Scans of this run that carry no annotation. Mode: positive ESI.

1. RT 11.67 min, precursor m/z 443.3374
90.9782 3; 107.9679 3; 158.9635 3; 179.0678 4; 259.0385 2; 315.1037 4; 333.1160 4; 389.1727 8; 443.3376 100

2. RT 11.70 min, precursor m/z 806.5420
226.9529 7; 265.9637 4; 782.5351 2; 783.5483 88; 783.7507 2; 783.8831 100; 784.2172 78; 784.5494 46; 784.8858 18; 785.2194 7; 802.8961 4; 803.2292 7; 803.5660 4; 803.9041 3

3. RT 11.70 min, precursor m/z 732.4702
158.9632 5; 226.9537 17; 362.9300 6; 421.2406 4; 686.8109 100; 687.1431 98; 687.4769 74; 687.8136 31; 688.1470 14; 688.4808 8; 706.1548 13; 706.4924 36; 706.8268 17; 707.1692 9; 707.4944 7; 724.6610 4; 729.5798 5; 730.1655 36; 730.5033 49; 730.5790 6; 730.6198 5; 730.8371 29

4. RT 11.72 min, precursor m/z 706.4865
158.9648 3; 226.9532 14; 365.1379 16; 366.1393 3; 686.8098 95; 687.1432 100; 687.4765 65; 687.8098 25; 688.1464 10; 706.4901 39

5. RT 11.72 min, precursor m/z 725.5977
226.9513 3; 401.2352 1; 685.4396 5; 686.8057 7; 687.1417 9; 687.4781 3; 687.8018 2; 705.4858 3; 705.8145 3; 706.1573 12; 706.4932 12; 706.8296 5; 707.1596 3; 722.5013 1; 722.6152 1; 723.4706 2; 723.5682 3; 723.8190 2; 723.8921 1; 724.0154 2; 725.5963 100

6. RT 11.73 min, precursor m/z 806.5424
226.9537 5; 783.5468 83; 783.8798 100; 784.0812 2; 784.2171 60; 784.5505 35; 784.8861 15; 785.2195 6; 802.8953 5; 803.2268 8; 803.5623 9; 803.8989 5

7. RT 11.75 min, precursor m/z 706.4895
158.9644 5; 226.9530 14; 365.1370 23; 366.1392 5; 686.8079 93; 687.1439 94; 687.4776 61; 687.8112 25; 688.1481 7; 688.4865 3; 706.4904 100

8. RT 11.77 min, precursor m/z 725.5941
226.9548 2; 265.9643 1; 685.4367 1; 686.8120 4; 687.1465 4; 687.4687 3; 687.8267 1; 705.4894 2; 705.8228 3; 706.1566 20; 706.4911 29; 706.8286 13; 707.1624 8; 707.5016 2; 707.8357 2; 722.4869 2; 722.5924 1; 723.4764 2; 723.5883 3; 724.0118 2; 724.0856 2; 725.5952 100

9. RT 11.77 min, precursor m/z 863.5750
226.9572 3; 283.2705 2; 311.3015 2; 312.3049 2; 686.8059 3; 687.1440 3; 783.5549 6; 783.8787 7; 784.5477 3; 798.0327 2; 838.5916 2; 846.9694 3; 847.3842 4; 847.5793 6; 863.5794 100

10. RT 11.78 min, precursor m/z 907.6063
158.9648 4; 226.9533 48; 294.9398 6; 311.3014 3; 362.9295 24; 430.9174 21; 498.9010 9; 566.8939 4; 783.5381 4; 820.0498 4; 841.5650 7; 842.0720 8; 907.6023 100

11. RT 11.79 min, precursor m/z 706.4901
158.9662 2; 226.9526 8; 365.1381 9; 366.1393 2; 409.2736 1; 438.2948 1; 496.3377 1; 686.8097 30; 687.1426 31; 687.4766 16; 687.8134 6; 688.1409 2; 688.4830 1; 703.5527 1; 704.5608 1; 706.4908 100

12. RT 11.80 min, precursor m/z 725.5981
226.9507 1; 685.4431 3; 686.8051 3; 687.1404 2; 687.4739 1; 705.4536 1; 706.1562 37; 706.4902 43; 706.8241 23; 707.0560 1; 707.1605 11; 707.4948 3; 722.1528 1; 722.5156 1; 722.6102 1; 723.4937 1; 723.5697 2; 723.9949 1; 725.5947 100

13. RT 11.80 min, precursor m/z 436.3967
129.9886 5; 433.4541 21; 434.3806 43; 434.4511 9; 436.3958 100

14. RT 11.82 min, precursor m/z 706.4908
90.9793 1; 158.9660 2; 186.1236 1; 226.9525 5; 362.9263 1; 365.1383 6; 366.1445 1; 686.8077 12; 687.1440 13; 687.4781 8; 687.8138 3; 688.1464 1; 703.5493 1; 706.4908 100

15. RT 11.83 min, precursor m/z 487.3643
90.9786 5; 100.0743 6; 129.9902 4; 158.9649 3; 216.9256 3; 485.3542 6; 487.3640 100

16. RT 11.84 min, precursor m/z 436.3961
129.9895 4; 433.4545 20; 434.3794 41; 434.4542 10; 436.3970 100

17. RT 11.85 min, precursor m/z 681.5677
226.9535 1; 337.1070 24; 338.1091 5; 365.1374 55; 366.1403 13; 367.1397 2; 380.2462 1; 409.2701 2; 438.2890 1; 496.3370 2; 678.5812 4; 679.4838 1; 679.5742 3; 681.5671 100

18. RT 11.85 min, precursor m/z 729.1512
226.9527 2; 685.4383 2; 686.8087 5; 687.1373 4; 705.4810 3; 706.1552 90; 706.4902 100; 706.8234 66; 707.1585 36; 707.4915 17; 707.8251 6; 725.5942 62; 726.5967 50; 727.6049 17

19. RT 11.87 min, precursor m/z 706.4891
158.9650 1; 226.9527 2; 365.1372 3; 366.1396 1; 686.8069 2; 687.1419 2; 687.4756 1; 687.8154 1; 706.4901 100

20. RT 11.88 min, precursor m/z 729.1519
686.8065 3; 687.1376 3; 687.4703 2; 705.8178 2; 706.0193 2; 706.1551 99; 706.4899 100; 706.8218 65; 707.1589 35; 707.4939 15; 707.8297 5; 725.5958 37; 725.8249 2; 726.5082 2; 726.5979 34; 727.5994 9

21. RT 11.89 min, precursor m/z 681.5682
337.1064 25; 338.1100 5; 365.1383 56; 366.1422 15; 367.1405 1; 610.4851 1; 678.4732 2; 678.5928 4; 679.4718 2; 679.5920 2; 681.5677 100

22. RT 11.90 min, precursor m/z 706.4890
226.9525 2; 365.1375 2; 686.8103 1; 687.1424 1; 706.4891 100

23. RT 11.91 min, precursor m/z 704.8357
158.9658 37; 226.9524 100; 362.9267 16; 365.1373 65; 366.1395 13; 380.2486 12; 409.2741 10; 438.2880 17; 438.7890 9; 447.2947 10; 467.3079 12; 563.3850 10; 621.4141 9; 686.8075 18; 687.1436 23; 687.4777 10; 701.5671 10; 702.4774 9; 702.5245 9

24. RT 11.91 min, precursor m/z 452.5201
449.3945 3; 450.4133 49; 452.5210 100

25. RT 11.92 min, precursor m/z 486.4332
100.0765 100; 129.9882 38; 158.9679 45; 217.0849 33; 226.9497 47; 484.4636 39; 486.4328 36

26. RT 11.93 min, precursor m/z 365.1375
90.9780 46; 105.0338 3; 158.9648 24; 163.0760 3; 226.9536 10; 243.1008 7; 365.1381 100

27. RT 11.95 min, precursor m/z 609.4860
129.9878 3; 226.9517 3; 265.9655 2; 327.2281 100; 328.2314 22; 329.2298 2; 606.4998 4; 607.5167 5; 607.9164 4; 609.4869 42

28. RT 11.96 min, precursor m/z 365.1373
90.9776 54; 91.9813 4; 105.0346 7; 158.9640 33; 226.9528 17; 243.1012 6; 363.2133 2; 365.1376 100

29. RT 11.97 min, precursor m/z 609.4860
129.9885 5; 158.9628 3; 226.9517 3; 265.9705 2; 327.2284 100; 328.2315 19; 606.4407 2; 606.4901 4; 607.5164 4; 607.9102 5; 609.4880 42

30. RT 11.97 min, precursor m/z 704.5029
158.9650 16; 226.9520 100; 362.9254 18; 365.1385 45; 380.2478 9; 389.2516 8; 409.2706 9; 438.2912 11; 447.2954 11; 467.3080 13; 496.3317 12; 525.3563 9; 554.3749 9; 679.4667 10; 701.1456 9; 701.2254 8; 701.4830 11; 701.5406 10; 702.4807 9; 702.5781 9

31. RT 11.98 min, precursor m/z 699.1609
158.9646 33; 175.1337 14; 186.1233 13; 226.9531 100; 351.2296 15; 362.9305 14; 380.2458 24; 380.7455 13; 389.2486 17; 409.2710 30; 409.7752 13; 438.2920 49; 447.2930 24; 467.3133 38; 468.3163 13; 496.3331 22; 496.8280 13; 525.3524 18; 525.8544 13; 554.3730 14; 695.5817 13; 696.5853 19

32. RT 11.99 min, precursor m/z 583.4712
129.9902 3; 158.9649 9; 226.9503 9; 243.9444 4; 267.1581 2; 282.3140 3; 301.2132 63; 302.2188 10; 327.2293 100; 328.2324 21; 329.2386 3; 580.4506 4; 580.5034 12; 581.2758 3; 581.3615 3; 581.5087 7; 583.4699 51

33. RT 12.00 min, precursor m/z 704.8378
90.9771 8; 158.9646 15; 226.9526 100; 362.9278 10; 365.1361 51; 389.2527 10; 409.2710 12; 438.2869 15; 438.7901 8; 447.2942 13; 467.3101 9; 496.3320 12; 496.8289 8; 525.3483 8; 554.3792 8; 679.4644 12; 702.6418 10

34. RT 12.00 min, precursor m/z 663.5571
129.9889 3; 158.9661 2; 226.9509 7; 265.9676 2; 327.2227 2; 660.5303 3; 660.5696 5; 660.6469 3; 661.4529 4; 661.5555 6; 662.0034 2; 663.5569 100

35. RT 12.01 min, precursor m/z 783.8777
158.9639 1; 226.9514 2; 243.9430 1; 265.9653 1; 327.2268 1; 409.2714 1; 438.2817 1; 467.3151 1; 496.3336 1; 525.3547 1; 583.4790 1; 706.1530 1; 706.4883 2; 706.8162 1; 771.1463 1; 771.5314 1; 773.9307 1; 780.5223 1; 781.5493 1; 782.0512 2; 782.3080 2; 783.8782 100

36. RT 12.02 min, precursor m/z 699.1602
158.9640 31; 226.9524 100; 351.2272 16; 362.9307 24; 371.2415 15; 380.2481 34; 380.7476 17; 389.2519 15; 409.2706 32; 409.7699 25; 438.2899 47; 438.7920 18; 447.2949 24; 467.3125 44; 467.8104 19; 496.3331 31; 525.3535 25; 525.8522 14; 554.3751 17; 679.4656 16; 695.5858 19; 696.5914 23

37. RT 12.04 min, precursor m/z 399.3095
90.9767 2; 129.9886 11; 261.1129 2; 399.3111 100

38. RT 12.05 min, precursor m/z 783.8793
148.0046 1; 226.9498 3; 438.2926 1; 447.2947 1; 467.3104 1; 486.2690 1; 706.1487 1; 706.4839 2; 706.8211 2; 770.8399 1; 770.9113 1; 771.0164 1; 773.7285 1; 773.9282 1; 780.1237 1; 780.5428 1; 780.7656 1; 781.5360 1; 781.6495 1; 782.0406 1; 782.3007 3; 783.8782 100

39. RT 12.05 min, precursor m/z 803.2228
90.9771 2; 158.9633 2; 226.9525 10; 265.9661 1; 496.3279 1; 706.4791 1; 773.9232 1; 783.5436 20; 783.8790 28; 784.2130 15; 784.5428 9; 784.8766 3; 785.2107 2; 791.5394 1; 791.7379 2; 799.5547 1; 799.8783 1; 800.1465 2; 800.3472 3; 800.5472 2; 800.7566 2; 803.2250 100

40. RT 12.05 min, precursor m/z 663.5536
129.9868 2; 158.9662 5; 226.9523 11; 265.9619 2; 642.1218 2; 660.5295 3; 660.6526 2; 661.4014 4; 661.4645 4; 661.5297 3; 661.5750 4; 661.9026 4; 663.5562 100

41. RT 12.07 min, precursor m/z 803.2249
158.9692 2; 226.9532 9; 265.9636 1; 362.9272 1; 430.9072 1; 706.1523 1; 706.4752 1; 706.8307 1; 783.5435 17; 783.8776 21; 784.2120 10; 784.5463 5; 784.8824 2; 785.2095 1; 791.5412 1; 800.1473 1; 800.1837 1; 800.3445 1; 800.5522 1; 800.7451 1; 801.6162 1; 803.2252 100

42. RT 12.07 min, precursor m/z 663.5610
90.9771 2; 158.9659 4; 226.9519 12; 265.9632 2; 365.1336 2; 644.5361 2; 660.5044 2; 660.5615 5; 660.6411 3; 661.4575 3; 661.5344 5; 661.5787 5; 661.6463 2; 661.9025 3; 663.5560 100

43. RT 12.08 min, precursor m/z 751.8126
158.9672 5; 226.9540 13; 419.2638 3; 703.5287 23; 704.5313 12; 706.1528 85; 706.4886 100; 706.8226 64; 707.1528 24; 707.4918 11; 707.8283 5; 725.4964 9; 725.8327 17; 726.1674 16; 726.5005 5; 736.3069 4; 738.5028 4; 748.5419 4; 748.6783 3; 749.5101 17; 749.8426 19; 750.1788 15

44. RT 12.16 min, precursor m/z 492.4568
70.0625 7; 90.9771 9; 112.0869 8; 158.9657 12; 162.9421 10; 216.9237 6; 218.9207 9; 222.9078 6; 226.9490 11; 230.9239 5; 240.9170 7; 298.9172 5; 489.4239 19; 490.4394 98; 492.4567 100

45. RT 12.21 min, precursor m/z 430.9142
90.9771 98; 158.9642 100; 159.9661 2; 226.9512 63; 227.9558 2; 228.9594 2

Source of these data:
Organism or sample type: Homo sapiens
Mass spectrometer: impact
This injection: method: C18 RP-UHPLC, positive mode, Bruker Maxis Impact; material: Urine
Dataset: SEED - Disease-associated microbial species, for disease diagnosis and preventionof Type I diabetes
